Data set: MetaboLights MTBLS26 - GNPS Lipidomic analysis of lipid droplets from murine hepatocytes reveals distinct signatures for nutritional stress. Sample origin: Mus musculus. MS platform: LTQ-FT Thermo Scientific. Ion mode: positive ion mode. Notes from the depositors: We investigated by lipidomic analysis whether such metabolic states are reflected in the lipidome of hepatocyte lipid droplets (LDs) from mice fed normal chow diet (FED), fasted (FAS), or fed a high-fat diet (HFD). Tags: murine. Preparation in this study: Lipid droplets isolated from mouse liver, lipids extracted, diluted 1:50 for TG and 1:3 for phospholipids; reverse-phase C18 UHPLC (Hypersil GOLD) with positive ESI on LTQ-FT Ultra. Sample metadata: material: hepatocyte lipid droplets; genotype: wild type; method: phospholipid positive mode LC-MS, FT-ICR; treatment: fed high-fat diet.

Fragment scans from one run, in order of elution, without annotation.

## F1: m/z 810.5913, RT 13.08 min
| m/z | rel. int. |
|---|---|
| 184.0600 | 999 |
| 185.0598 | 456 |
| 186.1287 | 141 |

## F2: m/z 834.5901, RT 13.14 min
| m/z | rel. int. |
|---|---|
| 486.6818 | 204 |
| 487.3721 | 355 |
| 506.7273 | 51 |
| 552.3235 | 553 |
| 736.4546 | 57 |
| 747.6123 | 322 |
| 775.1489 | 557 |
| 791.4379 | 999 |

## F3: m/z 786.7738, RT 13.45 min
| m/z | rel. int. |
|---|---|
| 184.0336 | 999 |
| 185.0497 | 361 |
| 186.1359 | 250 |
| 645.3751 | 88 |
| 743.3077 | 202 |

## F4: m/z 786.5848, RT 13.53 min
| m/z | rel. int. |
|---|---|
| 184.0695 | 999 |
| 185.0429 | 241 |
| 186.0724 | 121 |

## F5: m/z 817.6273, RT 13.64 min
| m/z | rel. int. |
|---|---|
| 184.1376 | 153 |
| 506.5004 | 156 |
| 641.4136 | 143 |
| 662.5455 | 54 |
| 676.5773 | 999 |
| 799.3125 | 140 |

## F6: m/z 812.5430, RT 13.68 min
| m/z | rel. int. |
|---|---|
| 183.9276 | 471 |
| 185.0978 | 286 |
| 186.0197 | 83 |
| 268.9595 | 69 |
| 283.1973 | 174 |
| 341.1061 | 317 |
| 525.0124 | 56 |
| 527.7977 | 110 |
| 530.2048 | 150 |
| 545.9858 | 66 |
| 599.2463 | 81 |
| 627.4185 | 999 |
| 671.8224 | 70 |
| 689.3893 | 143 |
| 714.3821 | 171 |
| 769.4405 | 131 |
| 794.4544 | 106 |

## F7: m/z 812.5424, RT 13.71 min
| m/z | rel. int. |
|---|---|
| 184.0634 | 999 |
| 185.2242 | 310 |
| 186.0113 | 309 |
| 198.0248 | 69 |
| 626.9366 | 84 |
| 627.6490 | 364 |
| 671.4298 | 76 |
| 714.5237 | 167 |
| 769.2819 | 208 |

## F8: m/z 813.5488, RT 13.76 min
| m/z | rel. int. |
|---|---|
| 184.0849 | 517 |
| 269.2730 | 64 |
| 545.8358 | 89 |
| 627.6407 | 123 |
| 628.4850 | 999 |
| 715.4411 | 83 |

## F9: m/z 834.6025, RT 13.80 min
| m/z | rel. int. |
|---|---|
| 208.0104 | 390 |
| 281.1733 | 40 |
| 285.1824 | 60 |
| 506.4065 | 281 |
| 522.2677 | 51 |
| 524.3079 | 69 |
| 526.4330 | 52 |
| 548.4081 | 129 |
| 550.3715 | 69 |
| 552.5341 | 106 |
| 607.3770 | 74 |
| 627.6587 | 190 |
| 649.4566 | 999 |
| 651.4591 | 124 |
| 736.6187 | 119 |
| 747.5201 | 562 |
| 774.1929 | 188 |
| 775.4346 | 247 |

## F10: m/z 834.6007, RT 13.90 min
| m/z | rel. int. |
|---|---|
| 208.0582 | 309 |
| 341.3695 | 51 |
| 476.3662 | 69 |
| 506.2081 | 112 |
| 506.8078 | 45 |
| 522.4808 | 46 |
| 524.3168 | 92 |
| 526.2331 | 133 |
| 526.7354 | 121 |
| 530.2870 | 63 |
| 548.1241 | 137 |
| 550.2067 | 392 |
| 627.5113 | 279 |
| 649.4279 | 857 |
| 650.3562 | 101 |
| 747.3418 | 999 |
| 771.6680 | 40 |
| 773.3932 | 86 |
| 774.4383 | 575 |
| 775.3949 | 472 |
| 817.2401 | 43 |

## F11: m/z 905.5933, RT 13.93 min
| m/z | rel. int. |
|---|---|
| 282.8655 | 70 |
| 577.5455 | 42 |
| 602.5345 | 252 |
| 603.5958 | 208 |
| 604.5870 | 133 |
| 605.4675 | 999 |
| 607.4886 | 179 |
| 748.4011 | 74 |
| 765.5968 | 72 |
| 887.7542 | 507 |

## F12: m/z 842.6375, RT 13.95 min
| m/z | rel. int. |
|---|---|
| 422.0909 | 53 |
| 478.3562 | 241 |
| 590.7743 | 117 |
| 783.3940 | 999 |
| 796.3152 | 175 |

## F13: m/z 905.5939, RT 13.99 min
| m/z | rel. int. |
|---|---|
| 577.4693 | 814 |
| 602.6852 | 123 |
| 603.8041 | 446 |
| 605.5594 | 999 |
| 717.8182 | 52 |
| 831.1077 | 323 |
| 869.1300 | 219 |
| 886.6709 | 136 |
| 887.5881 | 139 |

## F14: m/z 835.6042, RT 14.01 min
| m/z | rel. int. |
|---|---|
| 198.0614 | 60 |
| 208.1097 | 417 |
| 269.3378 | 138 |
| 504.2843 | 152 |
| 505.5994 | 206 |
| 506.5252 | 358 |
| 507.4295 | 465 |
| 522.1168 | 93 |
| 524.3531 | 517 |
| 525.4289 | 429 |
| 549.2735 | 100 |
| 550.3724 | 900 |
| 551.2673 | 540 |
| 552.1570 | 219 |
| 568.1559 | 397 |
| 571.3764 | 47 |
| 627.5270 | 258 |
| 628.6248 | 230 |
| 630.5814 | 129 |
| 649.5245 | 361 |
| 650.4373 | 999 |
| 651.5027 | 287 |
| 652.2646 | 60 |
| 652.8416 | 62 |
| 736.5095 | 115 |
| 737.3148 | 190 |
| 737.8746 | 90 |
| 747.4550 | 302 |
| 748.1119 | 412 |
| 748.6387 | 708 |
| 774.3532 | 228 |
| 774.9062 | 114 |
| 775.4282 | 686 |
| 776.1070 | 265 |
| 776.7860 | 145 |
| 791.2109 | 113 |

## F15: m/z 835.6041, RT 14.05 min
| m/z | rel. int. |
|---|---|
| 208.0236 | 372 |
| 286.9039 | 42 |
| 475.0972 | 43 |
| 478.3345 | 112 |
| 493.2856 | 84 |
| 504.3132 | 56 |
| 506.4918 | 521 |
| 507.4330 | 448 |
| 524.5008 | 485 |
| 525.3273 | 191 |
| 530.1909 | 64 |
| 549.5812 | 119 |
| 550.3696 | 978 |
| 551.2207 | 158 |
| 561.5273 | 43 |
| 563.6566 | 57 |
| 568.4334 | 124 |
| 569.2317 | 62 |
| 578.4537 | 132 |
| 579.4036 | 52 |
| 627.5302 | 304 |
| 628.3881 | 195 |
| 649.5142 | 443 |
| 650.4597 | 669 |
| 651.2213 | 247 |
| 651.8011 | 47 |
| 652.3894 | 51 |
| 667.7145 | 65 |
| 668.6165 | 130 |
| 734.4695 | 74 |
| 736.5914 | 59 |
| 737.5488 | 72 |
| 748.3798 | 527 |
| 774.4471 | 63 |
| 775.3430 | 999 |
| 776.3185 | 797 |

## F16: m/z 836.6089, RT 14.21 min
| m/z | rel. int. |
|---|---|
| 208.0448 | 102 |
| 341.3034 | 245 |
| 355.0478 | 69 |
| 373.1210 | 288 |
| 467.3160 | 141 |
| 486.9550 | 51 |
| 506.2233 | 257 |
| 508.2777 | 313 |
| 515.2053 | 156 |
| 523.5886 | 178 |
| 525.5793 | 155 |
| 528.2642 | 78 |
| 550.3228 | 43 |
| 551.1733 | 336 |
| 551.7737 | 54 |
| 552.4263 | 999 |
| 554.4075 | 77 |
| 558.5601 | 161 |
| 569.0760 | 120 |
| 570.5909 | 57 |
| 599.0825 | 90 |
| 629.4843 | 119 |
| 651.5759 | 306 |
| 749.4836 | 809 |
| 776.8850 | 139 |
| 777.4289 | 277 |
| 793.6661 | 496 |
| 819.3422 | 228 |

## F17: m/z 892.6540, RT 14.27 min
| m/z | rel. int. |
|---|---|
| 478.4125 | 258 |
| 504.0470 | 78 |
| 566.4872 | 107 |
| 571.4918 | 98 |
| 608.0984 | 246 |
| 612.1818 | 43 |
| 651.5076 | 86 |
| 807.6605 | 929 |
| 810.8801 | 333 |
| 832.5493 | 999 |
| 834.5513 | 459 |
| 846.8086 | 181 |

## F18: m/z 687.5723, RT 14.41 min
| m/z | rel. int. |
|---|---|
| 337.4099 | 55 |
| 351.2018 | 999 |
| 359.2762 | 263 |
| 383.3243 | 232 |
| 407.2460 | 662 |

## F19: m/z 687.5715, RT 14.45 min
| m/z | rel. int. |
|---|---|
| 335.3200 | 53 |
| 351.2324 | 999 |
| 359.3194 | 56 |
| 383.3128 | 321 |
| 407.2176 | 394 |
| 409.3183 | 56 |

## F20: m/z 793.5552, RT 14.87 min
| m/z | rel. int. |
|---|---|
| 184.2200 | 81 |
| 373.3206 | 54 |
| 617.2214 | 58 |
| 651.3050 | 342 |
| 652.5549 | 999 |
| 695.5054 | 350 |
| 749.3097 | 402 |
| 749.9479 | 151 |
| 750.6722 | 419 |

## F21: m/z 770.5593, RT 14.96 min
| m/z | rel. int. |
|---|---|
| 342.2924 | 44 |
| 627.4787 | 120 |
| 628.5225 | 286 |
| 629.4360 | 999 |

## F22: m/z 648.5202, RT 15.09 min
| m/z | rel. int. |
|---|---|
| 201.0884 | 90 |
| 203.1340 | 81 |
| 269.1809 | 220 |
| 287.1895 | 430 |
| 327.1773 | 999 |
| 487.2804 | 494 |
| 631.3280 | 301 |

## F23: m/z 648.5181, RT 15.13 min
| m/z | rel. int. |
|---|---|
| 201.0823 | 69 |
| 203.1619 | 67 |
| 269.1714 | 211 |
| 287.1941 | 431 |
| 327.1655 | 999 |
| 487.2796 | 461 |
| 631.2884 | 325 |

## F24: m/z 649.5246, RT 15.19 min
| m/z | rel. int. |
|---|---|
| 201.0526 | 83 |
| 202.9804 | 79 |
| 204.2364 | 75 |
| 269.1927 | 258 |
| 270.1600 | 229 |
| 287.1650 | 380 |
| 288.1507 | 467 |
| 327.1549 | 999 |
| 328.2179 | 904 |
| 487.3308 | 113 |
| 488.2569 | 653 |
| 632.3098 | 535 |

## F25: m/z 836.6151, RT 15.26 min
| m/z | rel. int. |
|---|---|
| 367.7141 | 43 |
| 463.1050 | 40 |
| 506.4387 | 78 |
| 524.0667 | 50 |
| 524.6771 | 85 |
| 526.3591 | 232 |
| 532.4668 | 70 |
| 550.3060 | 135 |
| 552.0864 | 101 |
| 598.4167 | 53 |
| 651.3373 | 48 |
| 652.4241 | 86 |
| 653.4573 | 215 |
| 775.7455 | 164 |
| 776.5522 | 999 |
| 777.6155 | 177 |

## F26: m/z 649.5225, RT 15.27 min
| m/z | rel. int. |
|---|---|
| 201.0172 | 111 |
| 202.0822 | 46 |
| 203.1206 | 105 |
| 269.1823 | 218 |
| 270.3023 | 200 |
| 287.1476 | 445 |
| 288.1907 | 355 |
| 327.1970 | 999 |
| 328.1835 | 937 |
| 487.3308 | 206 |
| 488.3194 | 591 |
| 632.2480 | 475 |

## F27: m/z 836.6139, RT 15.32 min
| m/z | rel. int. |
|---|---|
| 506.2331 | 75 |
| 524.3673 | 118 |
| 526.2810 | 174 |
| 532.6115 | 80 |
| 552.4312 | 215 |
| 652.5187 | 170 |
| 653.6695 | 58 |
| 776.4321 | 999 |
| 777.4445 | 322 |

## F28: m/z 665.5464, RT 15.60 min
| m/z | rel. int. |
|---|---|
| 351.3340 | 133 |
| 352.2078 | 139 |
| 353.3654 | 60 |
| 385.3179 | 58 |
| 408.4231 | 109 |
| 409.2830 | 200 |
| 552.2466 | 137 |
| 553.3001 | 271 |
| 608.3093 | 81 |
| 609.2891 | 999 |

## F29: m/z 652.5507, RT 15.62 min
| m/z | rel. int. |
|---|---|
| 171.0912 | 52 |
| 172.2123 | 92 |
| 199.2278 | 123 |
| 203.1470 | 192 |
| 212.1065 | 97 |
| 215.0730 | 59 |
| 227.1221 | 122 |
| 271.3003 | 136 |
| 283.3548 | 179 |
| 287.7729 | 50 |
| 289.2500 | 97 |
| 290.0724 | 123 |
| 327.2567 | 846 |
| 328.3078 | 378 |
| 329.2036 | 422 |
| 330.2276 | 155 |
| 331.3886 | 109 |
| 346.2407 | 82 |
| 355.0004 | 128 |
| 364.3846 | 95 |
| 366.3242 | 274 |
| 379.0949 | 75 |
| 382.3677 | 65 |
| 383.4363 | 155 |
| 463.4414 | 835 |
| 475.3451 | 51 |
| 489.4390 | 434 |
| 490.4058 | 999 |
| 491.4703 | 321 |
| 509.5238 | 53 |
| 559.4746 | 75 |
| 599.3809 | 99 |
| 607.1867 | 122 |
| 617.3253 | 174 |
| 633.7571 | 265 |
| 634.5489 | 690 |

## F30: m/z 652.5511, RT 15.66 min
| m/z | rel. int. |
|---|---|
| 159.2042 | 61 |
| 167.1569 | 48 |
| 177.1970 | 49 |
| 261.2630 | 61 |
| 271.2812 | 58 |
| 272.1444 | 54 |
| 284.2464 | 47 |
| 289.0709 | 176 |
| 290.8127 | 50 |
| 297.0778 | 180 |
| 311.3067 | 108 |
| 327.1660 | 570 |
| 329.1532 | 107 |
| 330.3399 | 58 |
| 347.0766 | 40 |
| 355.2944 | 72 |
| 365.2766 | 46 |
| 366.3918 | 266 |
| 463.3511 | 999 |
| 488.5762 | 50 |
| 489.2459 | 194 |
| 490.0200 | 284 |
| 490.5344 | 469 |
| 491.4330 | 451 |
| 503.5815 | 70 |
| 510.1950 | 45 |
| 568.9087 | 83 |
| 608.3740 | 66 |
| 609.8336 | 58 |
| 616.4927 | 90 |
| 617.0381 | 82 |
| 617.5684 | 56 |
| 634.4511 | 245 |
| 635.2853 | 229 |
